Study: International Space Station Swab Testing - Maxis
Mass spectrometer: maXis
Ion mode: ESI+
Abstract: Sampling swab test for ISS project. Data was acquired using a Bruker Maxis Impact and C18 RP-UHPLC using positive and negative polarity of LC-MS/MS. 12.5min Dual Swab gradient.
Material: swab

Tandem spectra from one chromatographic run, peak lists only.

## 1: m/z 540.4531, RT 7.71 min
mz,intensity
133.088,100
89.062,34
85.102,24
177.115,22
367.198,21
537.371,15
95.086,15
327.202,14
178.122,11
538.357,11
215.127,11
337.113,10
109.104,10
107.090,9
477.247,9
397.184,8
72.084,8
134.091,8

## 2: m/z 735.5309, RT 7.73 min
mz,intensity
735.531,100
733.444,3
733.513,2
732.495,2
337.110,2
497.278,2
365.145,1
615.426,1
616.435,1
732.447,1
133.087,1
127.114,1
227.128,1
368.198,1
522.675,1

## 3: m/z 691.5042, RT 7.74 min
mz,intensity
691.505,100
184.075,6
689.487,2
688.426,2
133.088,1
689.424,1
365.138,1
337.113,1
631.420,1
688.480,1
261.112,1
165.095,1
185.079,1
688.931,1
211.094,1
234.088,1
327.287,1
251.131,1

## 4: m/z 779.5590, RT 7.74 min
mz,intensity
779.558,100
777.466,2
776.520,2
365.144,2
337.107,2
775.519,1
355.290,1
777.993,1
445.239,1
435.294,1
776.468,1
427.371,1
466.316,1
71.089,1
227.132,1
154.087,1
721.507,1
177.115,1

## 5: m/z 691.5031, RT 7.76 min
mz,intensity
691.504,100
689.444,2
184.074,2
631.418,1
688.479,1
337.107,1
374.308,1
451.269,1
338.118,1
365.142,1
379.211,1
191.113,1
417.241,1

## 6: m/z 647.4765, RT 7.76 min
mz,intensity
647.477,100
337.108,51
645.406,3
338.110,3
645.461,2
644.452,1
365.142,1
469.363,1
485.368,1
366.151,1
147.083,1
233.028,1
71.085,1
321.247,1
491.336,1
467.357,1
329.157,1

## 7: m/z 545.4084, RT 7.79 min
mz,intensity
545.409,100
337.110,10
117.093,5
389.261,4
175.136,3
543.394,2
338.115,2
371.249,2
331.217,1
447.298,1
267.123,1
115.077,1
313.205,1
448.299,1
543.337,1
487.334,1
255.162,1
429.287,1

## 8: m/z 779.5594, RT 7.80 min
mz,intensity
779.557,100
776.523,6
337.107,5
777.518,5
465.336,3
466.344,3
431.369,3
413.348,2
776.475,2
451.263,2
338.108,2
385.348,2
355.284,2
465.251,2
463.228,2
463.283,2
466.254,2
775.516,1

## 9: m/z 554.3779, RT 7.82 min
mz,intensity
554.378,100
551.869,2
133.088,2
117.093,1
89.062,1
551.374,1
552.368,1
153.053,1

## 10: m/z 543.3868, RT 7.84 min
mz,intensity
117.093,100
447.298,67
389.254,50
313.200,45
175.136,39
429.290,36
541.379,35
233.177,35
505.340,35
371.245,30
337.107,28
255.159,25
390.255,22
448.303,21
331.216,19
487.331,16
332.220,15
157.107,13

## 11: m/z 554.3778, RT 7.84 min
mz,intensity
554.378,100
133.086,2
551.872,1
551.372,1
117.093,1
552.373,1
89.062,1
313.201,1
389.254,1
551.630,1

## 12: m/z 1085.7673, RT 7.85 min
mz,intensity
1085.766,100
615.433,1
89.063,1

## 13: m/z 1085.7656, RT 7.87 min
mz,intensity
1085.768,100
1083.755,1
495.340,1
117.092,1

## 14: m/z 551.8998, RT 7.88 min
mz,intensity
549.380,100
550.387,46
117.092,14
505.343,13
389.256,12
175.138,11
133.087,10
203.116,8
371.248,8
313.206,8
157.124,7
517.327,7
548.867,6
447.298,5
233.180,5
337.111,4

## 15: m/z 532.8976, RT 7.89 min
mz,intensity
531.388,100
117.093,74
175.134,37
99.081,34
157.125,27
115.077,27
87.047,25
530.384,22
233.182,14
97.069,10
79.064,9
133.091,8
71.089,8
337.113,8
118.089,7
203.149,7
158.133,7
235.136,7

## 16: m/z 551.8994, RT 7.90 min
mz,intensity
549.381,100
550.387,49
505.345,8
549.309,8
447.290,7
117.092,6
175.134,5
89.063,5
550.326,4
389.251,4
337.122,4
147.119,4
310.196,3
233.178,3
522.352,3
232.137,3
201.119,3
411.386,3

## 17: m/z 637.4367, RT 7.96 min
mz,intensity
637.436,100
634.466,24
411.366,8
635.461,8
635.420,7
429.373,5
337.112,3
365.141,3
635.920,3
325.196,3
633.464,3
215.132,3
430.377,2
635.284,2
326.201,2
281.146,2
307.265,2
412.376,2

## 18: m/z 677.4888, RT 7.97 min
mz,intensity
677.488,100
365.141,49
337.108,21
366.143,9
338.111,3
307.268,2
675.460,2
675.404,2
647.412,1
89.061,1
367.144,1
243.103,1
674.433,1
674.488,1
133.089,1
221.142,1
289.259,1
675.959,1

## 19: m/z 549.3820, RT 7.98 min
mz,intensity
549.382,100
547.367,9
337.109,4
546.406,3
233.078,2
421.228,1
447.293,1
201.112,1
173.120,1
142.062,1
494.012,1
338.109,1
512.363,1
155.073,1
147.121,1

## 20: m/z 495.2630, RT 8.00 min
mz,intensity
495.261,100
439.199,37
493.334,37
440.203,10
383.134,7
101.061,4
441.209,3
493.223,2
457.336,2
384.135,2
337.168,2
319.125,2
109.103,2
327.073,2
492.330,1
227.183,1

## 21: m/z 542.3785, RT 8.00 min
mz,intensity
115.078,100
387.239,30
253.144,27
133.086,20
539.363,20
311.188,19
503.331,18
447.294,16
505.338,16
165.092,15
445.279,15
331.208,15
485.313,15
175.136,14
427.267,13
97.070,13
389.256,13
99.079,12

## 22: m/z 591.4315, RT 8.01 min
mz,intensity
589.434,100
411.367,49
412.370,15
591.436,8
413.373,3
429.374,2
317.177,1
393.353,1

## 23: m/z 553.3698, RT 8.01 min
mz,intensity
553.370,100
550.385,19
551.392,9
550.633,8
551.345,3
551.637,3
337.111,3
115.078,2
331.215,1
87.044,1
225.076,1
447.290,1

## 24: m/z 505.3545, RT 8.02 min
mz,intensity
505.356,100
101.061,13
502.383,13
503.346,6
503.385,4
337.171,2
503.845,2
81.035,2
155.071,2
251.087,1
331.209,1
81.075,1

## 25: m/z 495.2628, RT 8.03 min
mz,intensity
441.214,100
495.259,92
439.199,48
385.152,43
493.341,31
440.204,14
442.214,12
269.138,9
493.290,7
101.063,7
383.138,6
311.083,5
443.218,5
123.083,5
449.344,5
329.095,5
175.141,4
247.245,4

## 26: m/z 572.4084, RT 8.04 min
mz,intensity
117.093,100
175.135,67
337.109,54
261.114,33
233.175,33
313.202,31
447.297,29
371.245,27
331.216,25
389.259,21
255.162,21
81.034,19
505.339,18
569.401,17
365.142,16
563.377,15
545.371,15
390.260,14

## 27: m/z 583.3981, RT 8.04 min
mz,intensity
583.398,100
337.109,1
580.388,1
558.022,1
117.095,1
581.338,1
261.111,1
331.217,1
581.379,1
563.372,1
395.204,1

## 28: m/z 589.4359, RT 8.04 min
mz,intensity
411.368,100
589.436,85
412.370,29
413.372,5
429.376,5
587.416,4
587.307,3
337.106,3
395.209,2
317.178,2
393.355,2
545.371,2
275.280,2
157.104,2
159.119,2
253.198,1
558.027,1
175.112,1

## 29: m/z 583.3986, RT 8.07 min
mz,intensity
583.399,100
117.093,1
558.020,1
175.135,1
580.897,1

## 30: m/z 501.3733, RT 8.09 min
mz,intensity
501.377,100
498.276,6
442.212,3
499.365,2
499.296,2
261.116,2
195.031,1
133.104,1
484.358,1
441.216,1
331.176,1
483.356,1
